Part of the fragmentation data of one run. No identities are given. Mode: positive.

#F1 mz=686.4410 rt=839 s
peak_mz | I(rel)
101.0716 | 34
318.3051 | 29
594.1912 | 30
664.6263 | 62
682.6405 | 31
683.4366 | 36
683.5536 | 123
683.6110 | 51
684.5547 | 84
686.4445 | 1000

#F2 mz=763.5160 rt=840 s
peak_mz | I(rel)
86.0955 | 23
101.0701 | 755
102.1243 | 55
184.0743 | 1000
185.0781 | 42
186.0806 | 39
279.2338 | 21
448.3059 | 19
760.5869 | 283
761.5923 | 222

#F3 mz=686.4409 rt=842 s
peak_mz | I(rel)
664.6634 | 21
667.6438 | 16
682.6443 | 18
683.1057 | 16
683.4362 | 38
683.5491 | 135
683.6333 | 42
684.5606 | 34
684.6519 | 32
686.4392 | 1000

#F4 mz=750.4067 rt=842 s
peak_mz | I(rel)
101.0732 | 40
132.1026 | 84
184.0733 | 73
693.3459 | 154
694.3545 | 69
695.3476 | 52
709.3813 | 1000
710.3862 | 342
711.3807 | 454
712.3829 | 191

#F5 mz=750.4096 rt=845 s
peak_mz | I(rel)
132.1000 | 55
693.3584 | 98
694.3378 | 50
695.3441 | 69
696.3574 | 52
709.3801 | 1000
710.3824 | 552
711.3811 | 492
712.3823 | 252
747.6106 | 43

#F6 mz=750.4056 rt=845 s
peak_mz | I(rel)
119.0848 | 54
184.0745 | 59
693.3564 | 141
694.3510 | 82
695.3421 | 57
709.3177 | 59
709.3802 | 1000
710.3840 | 518
711.3760 | 461
712.3869 | 159

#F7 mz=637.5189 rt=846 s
peak_mz | I(rel)
264.2683 | 168
282.2793 | 165
330.2560 | 227
331.2535 | 150
618.6182 | 147
634.4352 | 148
634.5524 | 75
635.4255 | 75
635.5089 | 220
637.5176 | 1000

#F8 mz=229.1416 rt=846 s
peak_mz | I(rel)
119.9733 | 83
121.9725 | 119
145.9534 | 96
148.0886 | 78
149.0786 | 183
163.9628 | 73
173.0742 | 55
186.9690 | 55
227.1260 | 161
229.1449 | 1000

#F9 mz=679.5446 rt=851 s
peak_mz | I(rel)
132.1029 | 52
397.2886 | 32
440.4803 | 35
497.3357 | 41
613.5237 | 33
676.4489 | 34
677.4102 | 97
677.4842 | 52
677.5645 | 51
679.5529 | 1000

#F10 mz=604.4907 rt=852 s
peak_mz | I(rel)
256.2706 | 23
266.2838 | 48
348.2519 | 89
349.2559 | 22
545.4485 | 26
555.5047 | 30
601.4848 | 44
601.5446 | 72
602.4825 | 28
604.4935 | 1000

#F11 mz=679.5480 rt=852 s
peak_mz | I(rel)
94.0730 | 39
149.1025 | 35
175.1137 | 42
275.1653 | 35
368.3873 | 35
618.5715 | 36
676.4426 | 46
677.3956 | 34
677.4445 | 81
679.5508 | 1000

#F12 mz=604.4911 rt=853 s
peak_mz | I(rel)
151.1150 | 29
284.2949 | 26
331.2682 | 25
348.2520 | 53
543.3452 | 23
587.5063 | 40
588.6015 | 24
601.5174 | 55
601.5643 | 28
604.4920 | 1000

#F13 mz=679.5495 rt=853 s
peak_mz | I(rel)
132.1045 | 31
145.1033 | 37
308.3026 | 31
379.2345 | 31
537.4801 | 32
564.5272 | 38
616.5625 | 47
677.4026 | 45
677.5136 | 51
679.5480 | 1000

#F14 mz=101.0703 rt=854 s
peak_mz | I(rel)
82.7546 | 106
101.0706 | 1000

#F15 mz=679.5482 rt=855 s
peak_mz | I(rel)
135.1159 | 39
151.1341 | 41
339.2068 | 39
358.2296 | 41
363.2744 | 41
608.5522 | 40
677.4018 | 77
677.5129 | 47
677.6565 | 40
679.5439 | 1000

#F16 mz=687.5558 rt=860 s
peak_mz | I(rel)
348.3518 | 45
616.5569 | 47
617.5072 | 292
618.5083 | 63
632.9092 | 51
684.5727 | 137
684.8298 | 45
685.4268 | 122
685.5455 | 326
687.5570 | 1000

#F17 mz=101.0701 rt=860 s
peak_mz | I(rel)
101.0699 | 1000

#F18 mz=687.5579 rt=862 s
peak_mz | I(rel)
137.1083 | 45
180.1445 | 41
617.5070 | 111
617.5597 | 40
618.5248 | 111
619.5306 | 52
684.5461 | 96
685.4333 | 82
685.5394 | 200
687.5546 | 1000

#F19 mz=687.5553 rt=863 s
peak_mz | I(rel)
121.0997 | 55
305.2929 | 55
366.0019 | 58
617.5043 | 84
618.5226 | 121
683.5658 | 53
684.5164 | 94
685.4249 | 61
685.5408 | 280
687.5551 | 1000

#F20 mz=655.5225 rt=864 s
peak_mz | I(rel)
133.1100 | 67
200.1215 | 49
275.1556 | 73
319.2908 | 56
345.2464 | 66
346.2511 | 50
637.5537 | 55
652.6142 | 119
653.5096 | 558
655.5306 | 1000

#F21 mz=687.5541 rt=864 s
peak_mz | I(rel)
263.1640 | 49
335.2631 | 37
617.4473 | 35
617.5047 | 138
618.5141 | 58
684.5598 | 46
685.4267 | 84
685.5389 | 76
685.5851 | 53
687.5533 | 1000

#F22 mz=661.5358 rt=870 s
peak_mz | I(rel)
305.8730 | 122
384.1199 | 58
421.3718 | 71
496.8649 | 71
591.4880 | 58
592.5010 | 71
658.4930 | 122
658.5493 | 401
659.5627 | 341
661.5414 | 1000

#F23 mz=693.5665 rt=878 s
peak_mz | I(rel)
184.8930 | 15
353.2659 | 32
357.1929 | 14
363.2839 | 18
413.8059 | 12
689.5809 | 18
690.4869 | 13
690.5706 | 63
691.5760 | 27
693.5646 | 1000

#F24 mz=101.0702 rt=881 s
peak_mz | I(rel)
79.9942 | 108
89.0021 | 465
97.0113 | 131
98.0062 | 406
101.0711 | 1000

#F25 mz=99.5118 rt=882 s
peak_mz | I(rel)
77.9959 | 67
78.9980 | 63
83.9959 | 117
86.0135 | 75
87.0022 | 178
88.0026 | 237
88.9975 | 61
90.9472 | 77
97.0098 | 1000
98.0069 | 445

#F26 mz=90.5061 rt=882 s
peak_mz | I(rel)
77.9966 | 243
78.8895 | 59
78.9991 | 116
79.0157 | 100
87.0036 | 1000
87.9867 | 65
88.0042 | 345
88.0203 | 75
89.0027 | 55

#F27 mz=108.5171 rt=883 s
peak_mz | I(rel)
77.9963 | 229
83.9979 | 105
87.0030 | 732
96.0070 | 866
97.0073 | 186
97.9580 | 131
98.0137 | 1000
99.9415 | 134
100.0131 | 98
106.0150 | 105

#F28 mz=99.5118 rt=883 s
peak_mz | I(rel)
78.9979 | 74
87.0028 | 163
88.0040 | 266
89.0058 | 24
90.9461 | 34
93.0017 | 33
93.0723 | 24
96.0102 | 83
97.0085 | 1000
98.0084 | 140

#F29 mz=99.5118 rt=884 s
peak_mz | I(rel)
86.9817 | 55
87.0026 | 662
88.0027 | 443
89.0013 | 109
92.9991 | 44
96.0083 | 396
97.0089 | 1000
97.8939 | 41
98.0103 | 185

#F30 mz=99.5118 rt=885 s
peak_mz | I(rel)
78.9966 | 138
83.9931 | 74
87.0039 | 722
88.0029 | 427
88.0212 | 237
90.9479 | 102
96.0087 | 1000
97.0077 | 914
97.0255 | 131
98.0071 | 519

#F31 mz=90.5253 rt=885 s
peak_mz | I(rel)
77.9631 | 78
78.0011 | 161
78.9966 | 34
79.0164 | 203
79.9939 | 40
87.0029 | 1000
88.0047 | 238
88.0217 | 455
88.9981 | 37
89.0237 | 59

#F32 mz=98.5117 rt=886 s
peak_mz | I(rel)
78.0006 | 97
86.9295 | 116
87.0029 | 1000
88.0036 | 232
90.9446 | 116
91.0083 | 78
91.9502 | 78
95.0174 | 76
96.0095 | 414
97.0091 | 634

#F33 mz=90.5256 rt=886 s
peak_mz | I(rel)
77.9972 | 141
79.0155 | 57
80.0190 | 66
83.9915 | 80
86.9780 | 55
87.0028 | 1000
87.9725 | 55
88.0033 | 549
88.0212 | 527
89.0028 | 36

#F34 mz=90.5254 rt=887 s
peak_mz | I(rel)
74.9353 | 48
77.9974 | 67
78.9980 | 74
79.0156 | 36
82.9930 | 35
86.9380 | 18
87.0037 | 1000
87.0259 | 32
88.0028 | 19
88.0231 | 288

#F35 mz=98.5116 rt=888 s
peak_mz | I(rel)
77.9966 | 109
86.0063 | 150
87.0024 | 590
88.0020 | 86
90.9481 | 106
95.0125 | 115
95.0310 | 133
95.9860 | 65
96.0095 | 1000
97.0088 | 431

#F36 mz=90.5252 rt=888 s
peak_mz | I(rel)
77.9966 | 78
79.0164 | 52
80.9917 | 32
87.0034 | 1000
88.0037 | 122
88.0221 | 306

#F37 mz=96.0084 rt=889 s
peak_mz | I(rel)
86.9756 | 213
87.0026 | 207
93.0198 | 1000

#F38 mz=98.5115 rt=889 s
peak_mz | I(rel)
75.0135 | 70
77.9966 | 73
87.0026 | 1000
88.0017 | 115
90.9464 | 143
93.0014 | 45
95.9864 | 55
96.0080 | 855
96.0768 | 26
97.0098 | 422

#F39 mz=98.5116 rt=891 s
peak_mz | I(rel)
86.0055 | 112
87.0034 | 1000
88.0230 | 39
90.9513 | 62
92.9472 | 41
94.0174 | 36
95.0077 | 42
95.0305 | 39
96.0095 | 999
97.0069 | 72

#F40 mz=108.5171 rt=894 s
peak_mz | I(rel)
77.0015 | 14
77.9979 | 84
82.9961 | 28
86.0065 | 64
87.0033 | 1000
90.9468 | 21
95.0112 | 42
96.0082 | 605
99.9500 | 45
105.0151 | 18

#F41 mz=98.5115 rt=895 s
peak_mz | I(rel)
76.9880 | 23
77.9995 | 104
86.0066 | 71
87.0036 | 1000
87.0535 | 21
88.0026 | 54
90.9458 | 103
95.0107 | 52
96.0090 | 708
97.0105 | 34

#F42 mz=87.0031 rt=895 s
peak_mz | I(rel)
75.0073 | 696
77.0019 | 170
81.9969 | 181
82.9604 | 187
84.0135 | 1000
87.0032 | 181

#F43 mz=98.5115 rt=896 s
peak_mz | I(rel)
77.0016 | 28
77.9989 | 129
79.0185 | 30
82.9958 | 25
86.0047 | 91
87.0035 | 1000
90.9467 | 118
95.0104 | 26
96.0082 | 856
97.0081 | 128

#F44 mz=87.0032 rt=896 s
peak_mz | I(rel)
77.9958 | 177
80.0089 | 339
81.9963 | 516
84.0123 | 984
87.0033 | 1000

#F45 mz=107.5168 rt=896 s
peak_mz | I(rel)
75.0083 | 92
77.0007 | 89
84.0161 | 206
86.0062 | 746
87.0032 | 203
93.0204 | 1000
95.0105 | 690
97.9520 | 187
97.9710 | 129
98.9508 | 71

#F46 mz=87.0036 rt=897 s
peak_mz | I(rel)
77.9977 | 83
81.9394 | 12
81.9969 | 21
82.9964 | 22
84.9596 | 92
87.0036 | 1000

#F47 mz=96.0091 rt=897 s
peak_mz | I(rel)
77.9981 | 62
81.9348 | 18
86.0058 | 148
87.0036 | 1000
88.0056 | 18
90.9228 | 27
90.9465 | 61
93.0190 | 50
94.0102 | 15
96.0086 | 262

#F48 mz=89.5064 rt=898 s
peak_mz | I(rel)
74.9345 | 21
77.9987 | 108
79.0198 | 28
81.9375 | 36
82.9954 | 30
86.0051 | 75
87.0032 | 1000
88.0026 | 28

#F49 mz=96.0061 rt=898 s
peak_mz | I(rel)
76.9977 | 20
77.9979 | 104
86.0050 | 48
87.0037 | 1000
87.0869 | 23
87.9910 | 21
88.0034 | 20
90.9465 | 55
94.0630 | 30
96.0094 | 402

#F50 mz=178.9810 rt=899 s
peak_mz | I(rel)
84.9582 | 306
91.0526 | 240
95.9719 | 190
98.9762 | 377
131.0013 | 576
139.9648 | 460
140.0016 | 205
149.0134 | 769
157.9734 | 356
177.0079 | 1000

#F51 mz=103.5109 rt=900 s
peak_mz | I(rel)
79.0169 | 677
83.9442 | 114
84.9410 | 152
84.9577 | 168
88.0237 | 1000
91.0264 | 104
91.9450 | 158
96.0113 | 104
97.0069 | 117
98.0352 | 127

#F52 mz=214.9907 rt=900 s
peak_mz | I(rel)
84.9593 | 263
132.9595 | 1000
149.9406 | 293
149.9622 | 304
150.9696 | 925
173.9635 | 437
191.9730 | 679
192.1299 | 245
192.9771 | 243
195.0194 | 238

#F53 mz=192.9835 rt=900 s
peak_mz | I(rel)
90.9466 | 128
100.9672 | 126
116.9624 | 161
134.9741 | 113
148.9910 | 210
149.0122 | 135
164.9848 | 1000
171.9908 | 166
172.9775 | 120
192.9807 | 128

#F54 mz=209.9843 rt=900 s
peak_mz | I(rel)
84.9591 | 1000
113.9631 | 146
118.9668 | 142
125.9820 | 635
144.0022 | 343
150.0686 | 192
170.9662 | 201
184.9888 | 201
195.0690 | 164
206.8696 | 155

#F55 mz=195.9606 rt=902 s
peak_mz | I(rel)
90.9464 | 477
111.9822 | 442
132.9570 | 378
135.0442 | 211
142.9525 | 224
150.9693 | 297
155.9744 | 983
171.9898 | 197
173.9837 | 1000
175.9830 | 197

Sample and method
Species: Mus musculus
MS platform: maXis
Preparation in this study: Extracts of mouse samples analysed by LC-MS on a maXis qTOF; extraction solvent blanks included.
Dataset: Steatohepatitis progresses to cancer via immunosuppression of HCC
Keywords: HCC, NAFLD, NASH
